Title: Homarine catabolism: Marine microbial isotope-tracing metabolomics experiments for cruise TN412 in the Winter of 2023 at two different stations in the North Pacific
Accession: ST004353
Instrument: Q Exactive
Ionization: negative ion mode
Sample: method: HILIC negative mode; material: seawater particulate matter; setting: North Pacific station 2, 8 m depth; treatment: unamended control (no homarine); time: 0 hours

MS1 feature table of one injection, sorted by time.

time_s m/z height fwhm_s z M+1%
160 61.001 3.2e5 15 - -
161 61.018 1.7e5 9 - -
161 92.049 1.4e5 41 - -
161 173.046 1.3e5 9 - -
161 216.089 1.1e5 26 - -
161 119.035 7.4e4 15 - -
161 228.089 7.3e4 36 - -
161 230.105 6.5e4 29 - -
161 93.019 5.8e4 4 - -
161 211.912 5.3e4 12 - -
161 212.236 4.9e4 13 - -
161 212.876 4.3e4 16 - -
162 210.059 1.5e5 17 - -
162 114.935 6.6e4 7 - -
162 112.998 4.9e4 9 - -
164 122.035 2.8e5 8 - -
164 214.081 1.4e5 9 - -
164 166.062 7.5e4 16 - -
164 68.024 6.0e4 6 - -
164 96.019 4.4e4 6 - -
164 164.964 4.0e4 11 - -
164 61.027 7.1e4 26 - -
165 100.001 4.4e4 9 - -
166 141.001 9.8e4 30 - -
167 239.140 5.6e4 15 - -
167 283.638 4.7e4 161 - -
167 123.970 4.2e4 9 - -
168 114.935 6.7e4 7 - -
168 80.916 5.3e4 18 - -
168 148.112 4.5e4 31 - -
169 112.039 4.2e4 8 - -
169 218.105 4.1e4 22 - -
170 61.027 7.1e4 13 - -
171 171.138 4.3e4 69 - -
172 473.283 4.9e4 95 - -
173 114.935 2.0e5 6 - -
173 337.906 1.3e5 22 - -
174 339.905 6.5e4 18 - -
174 169.051 4.5e4 11 - -
174 224.094 4.2e4 6 - -
175 61.017 3.1e5 5 - -
175 116.933 8.9e4 14 - -
176 293.177 5.5e4 61 - -
176 311.169 5.4e4 42 - -
176 149.083 4.9e4 10 - -
176 791.740 4.0e4 8 - -
176 61.002 1.5e5 8 - -
176 199.170 5.2e4 24 - -
177 453.850 6.8e4 15 - -
180 215.009 7.5e4 27 - -
180 325.185 4.5e4 12 - -
181 214.081 1.7e5 227 - -
181 61.027 6.1e4 8 - -
181 484.851 4.4e4 18 - -
182 141.001 9.0e4 11 - -
183 718.762 1.2e5 16 - -
183 184.007 4.6e4 30 - -
185 163.963 4.4e4 7 - -
185 283.630 4.0e4 15 - -
187 107.043 4.3e5 20 - -
187 125.035 1.8e5 25 - -
187 149.082 8.7e4 7 - -
187 140.046 7.3e4 24 - -
187 124.990 5.5e4 11 - -
187 200.057 5.3e4 14 - -
187 123.901 4.9e4 12 - -
187 123.019 4.4e4 4 - -
187 206.046 1.2e5 56 - -
187 211.912 6.2e4 32 - -
187 115.050 4.6e4 5 - -
189 212.236 4.5e4 38 - -
190 101.980 4.4e4 15 - -
192 61.002 2.2e5 4 - -
194 348.388 6.3e4 20 - -
195 141.001 8.9e4 35 - -
195 213.089 7.6e4 7 - -
195 243.100 5.1e4 36 - -
195 335.900 4.8e4 20 - -
195 127.003 4.5e4 9 - -
196 176.082 6.4e4 36 - -
196 771.743 5.9e4 42 - -
196 179.057 4.8e4 32 - -
196 176.057 4.8e4 7 - -
196 191.057 4.5e4 22 - -
197 121.029 2.8e5 48 - -
198 453.850 5.6e4 4 - -
198 114.935 1.0e5 4 - -
198 139.050 5.7e4 27 - -
199 209.045 5.6e4 24 - -
199 137.071 4.5e4 28 - -
200 122.035 3.2e5 17 - -
200 104.024 9.9e4 16 - -
200 216.089 9.6e4 26 - -
200 169.051 7.5e4 20 - -
200 61.027 7.2e4 27 - -
200 150.030 5.3e4 34 - -
200 125.071 5.2e4 29 - -
200 155.035 4.6e4 32 - -
200 135.038 4.4e4 14 - -
200 143.035 4.2e4 30 - -
201 228.089 7.2e4 19 - -
201 218.105 4.4e4 20 - -
201 115.050 4.2e4 12 - -
202 182.012 8.6e4 28 - -
202 230.105 6.7e4 27 - -
202 178.062 6.2e4 10 - -
202 211.074 6.0e4 17 - -
202 193.073 5.0e4 12 - -
202 237.089 4.4e4 27 - -
204 61.017 2.1e5 16 - -
204 200.057 4.4e4 7 - -
205 178.026 9.6e4 24 - -
206 89.013 1.6e5 17 - -
206 147.056 5.0e4 22 - -
206 134.054 4.3e4 13 - -
207 159.067 3.7e5 32 - -
207 90.009 2.6e5 25 - -
207 190.073 1.1e5 21 - -
207 184.062 1.0e5 19 - -
207 114.935 9.9e4 11 - -
207 213.089 8.2e4 4 - -
207 357.062 7.0e4 39 - -
207 109.051 6.9e4 13 - -
207 201.089 6.2e4 24 - -
207 227.105 6.0e4 24 - -
207 147.030 6.0e4 20 - -
207 121.059 5.5e4 17 - -
207 172.051 5.4e4 10 - -
207 134.059 5.2e4 36 - -
207 93.028 5.2e4 12 - -
207 131.043 4.7e4 18 - -
207 176.094 4.4e4 12 - -
207 154.061 4.3e4 9 - -
207 85.040 4.2e4 24 - -
207 146.046 4.1e4 16 - -
208 146.054 6.1e4 17 - -
208 159.030 4.8e4 29 - -
209 94.004 5.4e4 19 - -
210 265.130 5.5e4 16 - -
210 417.976 5.2e4 9 - -
213 187.073 5.2e4 22 - -
213 68.024 4.9e4 13 - -
214 401.871 6.3e4 25 - -
215 138.030 6.3e4 35 - -
217 140.977 1.9e5 71 - -
217 211.912 6.0e4 30 - -
217 339.904 4.4e4 12 - -
218 114.935 8.9e4 9 - -
218 61.036 7.5e4 42 - -
218 101.980 4.2e4 17 - -
219 61.017 3.9e5 7 - -
219 61.002 2.3e5 11 - -
219 210.059 1.1e5 28 - -
220 238.127 4.4e4 9 - -
222 114.935 1.0e5 6 - -
223 124.001 5.0e4 64 - -
223 417.975 4.2e4 5 - -
229 80.916 4.7e4 48 - -
230 114.935 7.6e4 7 - -
230 184.007 4.6e4 26 - -
230 146.024 4.5e4 32 - -
231 61.027 6.0e4 28 - -
231 129.055 4.9e4 55 - -
232 771.743 4.9e4 9 - -
233 110.024 4.5e4 20 - -
234 453.850 4.3e4 6 - -
235 114.935 7.6e4 8 - -
235 169.051 6.3e4 17 - -
236 134.046 5.5e4 24 - -
237 61.003 8.2e4 29 - -
237 401.370 5.5e4 15 - -
237 94.004 4.4e4 8 - -
238 213.074 1.6e5 8 - -
238 250.037 4.8e4 10 - -
238 136.990 4.3e4 19 - -
239 213.089 1.1e5 22 - -
239 89.023 6.5e4 71 - -
239 119.035 6.4e4 49 - -
239 218.105 5.5e4 16 - -
239 178.062 4.4e4 20 - -
239 199.170 4.3e4 29 - -
239 96.044 4.1e4 9 - -
240 137.035 1.7e5 50 - -
240 61.027 7.6e4 18 - -
243 176.057 4.9e4 28 - -
243 224.094 4.4e4 7 - -
245 249.970 1.3e5 194 - -
245 115.050 5.5e4 18 - -
246 212.132 4.8e4 140 - -
246 215.068 4.1e4 8 - -
247 76.003 5.4e4 16 - -
247 149.054 4.6e4 19 - -
248 311.169 4.1e4 5 - -
250 146.024 4.5e4 14 - -
251 104.024 1.4e5 5 - -
251 93.045 1.0e5 21 - -
251 93.028 4.3e4 18 - -
253 114.935 6.8e4 9 - -
254 116.034 4.2e4 7 - -
257 61.004 5.9e4 28 - -
257 92.026 5.3e4 6 - -
258 61.036 5.1e4 7 - -
260 61.017 2.2e5 13 - -
261 178.062 6.3e4 25 - -
261 135.970 6.0e4 89 - -
261 249.098 4.0e4 22 - -
263 76.969 3.4e5 82 - -
263 61.027 6.1e4 6 - -
264 138.066 4.0e5 31 - -
264 96.056 3.7e5 34 - -
264 134.071 2.9e5 32 - -
264 108.019 2.7e5 33 - -
264 116.024 2.4e5 31 - -
264 99.019 2.0e5 31 - -
264 84.019 1.6e5 6 - -
264 190.073 1.6e5 34 - -
264 123.067 1.5e5 14 - -
264 125.035 1.5e5 32 - -
264 119.024 1.5e5 37 - -
264 125.071 9.4e4 12 - -
264 187.073 8.1e4 28 - -
264 66.017 7.4e4 5 - -
264 112.039 6.4e4 13 - -
264 99.055 6.3e4 38 - -
264 229.084 6.0e4 38 - -
264 132.019 5.4e4 6 - -
264 185.046 5.3e4 5 - -
264 164.065 5.1e4 49 - -
264 139.062 5.1e4 37 - -
264 154.061 4.6e4 9 - -
264 119.043 4.5e4 48 - -
264 97.003 4.5e4 23 - -
264 160.087 4.3e4 12 - -
264 151.070 4.3e4 13 - -
264 177.078 3.3e5 32 - -
264 89.013 2.4e5 20 - -
264 187.062 1.7e5 17 - -
264 200.094 1.6e5 34 - -
264 158.046 1.5e5 33 - -
264 92.032 1.5e5 19 - -
264 185.083 1.4e5 26 - -
264 110.975 1.1e5 14 - -
264 166.062 1.1e5 28 - -
264 146.046 9.1e4 29 - -
264 199.073 7.9e4 14 - -
264 255.100 7.9e4 19 - -
264 223.074 5.8e4 9 - -
264 215.094 5.2e4 23 - -
264 266.116 4.4e4 9 - -
264 182.047 4.4e4 16 - -
265 61.001 2.8e5 7 - -
265 172.070 5.6e4 7 - -
265 160.070 5.6e4 32 - -
266 188.094 1.3e5 32 - -
266 176.082 8.6e4 20 - -
266 146.054 7.7e4 37 - -
266 159.030 6.5e4 37 - -
266 377.983 5.9e4 31 - -
266 229.935 5.5e4 11 - -
266 217.084 4.1e4 18 - -
267 119.060 1.7e5 21 - -
267 160.051 1.6e5 33 - -
267 95.060 1.1e5 33 - -
267 204.089 1.0e5 35 - -
267 114.935 8.3e4 22 - -
267 131.061 7.1e4 10 - -
267 187.081 5.7e4 24 - -
267 110.071 5.6e4 13 - -
267 176.046 4.6e4 25 - -
267 215.105 4.6e4 16 - -
268 61.036 8.9e4 12 - -
268 184.007 5.4e4 21 - -
268 192.089 5.4e4 18 - -
268 187.098 5.2e4 32 - -
268 226.935 5.0e4 17 - -
269 214.082 1.5e5 6 - -
269 213.074 1.5e5 12 - -
269 149.082 9.3e4 13 - -
269 148.112 4.7e4 71 - -
269 738.759 4.1e4 17 - -
270 249.977 3.4e5 460 - -
270 147.056 6.7e4 54 - -
270 158.035 6.3e4 38 - -
271 102.055 1.3e5 12 - -
272 84.950 3.9e5 10 - -
272 137.071 7.1e4 40 - -
272 63.999 7.1e4 181 - -
272 170.047 4.6e4 16 - -
273 84.044 1.7e5 27 - -
273 123.019 1.0e5 22 - -
273 76.003 8.8e4 29 - -
273 96.008 8.5e4 41 - -
273 164.057 7.0e4 16 - -
273 73.016 5.7e4 49 - -
273 171.138 5.5e4 75 - -
273 177.041 4.7e4 19 - -
275 239.105 8.7e4 38 - -
275 230.105 8.3e4 27 - -
275 76.987 2.4e5 16 - -
275 104.024 1.5e5 19 - -
275 148.062 1.3e5 33 - -
275 122.071 1.1e5 55 - -
275 127.050 1.0e5 18 - -
275 120.019 9.7e4 18 - -
275 201.089 7.8e4 18 - -
275 96.044 6.5e4 37 - -
275 92.026 5.7e4 5 - -
275 131.043 5.6e4 29 - -
275 132.039 4.6e4 17 - -
276 103.039 1.0e5 16 - -
276 237.089 7.4e4 31 - -
276 178.073 5.8e4 19 - -
276 312.914 5.5e4 12 - -
276 160.087 4.3e4 14 - -
277 108.032 5.0e4 6 - -
277 240.089 4.3e4 10 - -
277 153.066 4.2e4 10 - -
278 90.009 3.5e5 34 - -
278 162.067 3.2e5 36 - -
278 146.071 3.1e5 32 - -
278 144.056 2.9e5 58 - -
278 89.013 2.5e5 12 - -
278 119.060 2.1e5 16 - -
278 161.083 2.0e5 18 - -
278 161.046 1.8e5 18 - -
278 133.059 1.4e5 16 - -
278 174.067 1.2e5 26 - -
278 115.029 9.8e4 33 - -
278 137.046 9.4e4 18 - -
278 122.024 9.2e4 39 - -
278 119.035 8.4e4 22 - -
278 211.074 7.6e4 27 - -
278 176.057 6.8e4 32 - -
278 193.073 6.5e4 38 - -
278 224.094 6.3e4 30 - -
278 241.084 6.1e4 34 - -
278 103.029 5.6e4 22 - -
278 151.051 5.5e4 82 - -
278 168.077 4.5e4 8 - -
279 173.083 3.0e5 34 - -
279 61.017 2.8e5 9 - -
279 135.055 1.7e5 33 - -
279 133.040 1.6e5 33 - -
279 61.998 1.2e5 202 - -
279 134.059 1.2e5 10 - -
279 158.072 1.1e5 36 - -
279 243.100 1.1e5 28 - -
279 117.045 9.7e4 32 - -
279 155.035 9.1e4 37 - -
279 191.057 6.7e4 34 - -
279 119.048 6.1e4 27 - -
279 242.105 6.1e4 12 - -
279 197.083 6.0e4 29 - -
279 108.044 5.9e4 25 - -
279 132.019 5.5e4 16 - -
279 199.062 5.3e4 7 - -
279 311.169 4.8e4 6 - -
279 149.071 4.6e4 11 - -
279 135.019 4.3e4 9 - -
280 134.046 8.2e4 11 - -
281 95.979 1.4e5 83 - -
281 150.030 7.8e4 65 - -
281 252.100 5.4e4 37 - -
281 212.132 5.1e4 55 - -
281 217.084 4.4e4 7 - -
282 61.002 2.1e5 6 - -
282 685.776 7.9e4 16 - -
282 137.054 6.5e4 11 - -
282 135.038 4.7e4 14 - -
283 162.078 2.0e5 35 - -
283 98.035 1.1e5 28 - -
283 155.001 9.8e4 19 - -
283 138.030 7.6e4 43 - -
283 154.061 4.7e4 14 - -
283 188.082 4.4e4 8 - -
284 146.024 4.7e4 9 - -
285 213.074 1.5e5 7 - -
286 184.062 1.8e5 19 - -
286 191.093 1.3e5 35 - -
286 183.067 1.3e5 31 - -
286 164.082 1.2e5 32 - -
286 228.089 1.2e5 16 - -
286 201.078 1.2e5 18 - -
286 227.105 7.6e4 6 - -
286 176.094 7.0e4 34 - -
286 180.077 6.1e4 16 - -
286 205.073 5.7e4 35 - -
286 66.017 5.5e4 18 - -
286 131.060 5.5e4 21 - -
286 266.116 4.3e4 6 - -
286 123.030 4.3e4 14 - -
286 141.066 4.1e4 8 - -
286 211.912 5.0e4 15 - -
286 229.935 4.3e4 25 - -
287 84.008 9.6e4 78 - -
287 110.024 5.5e4 71 - -
287 187.081 4.8e4 5 - -
287 401.871 4.2e4 19 - -
289 80.916 5.2e4 67 - -
290 115.075 1.6e5 229 - -
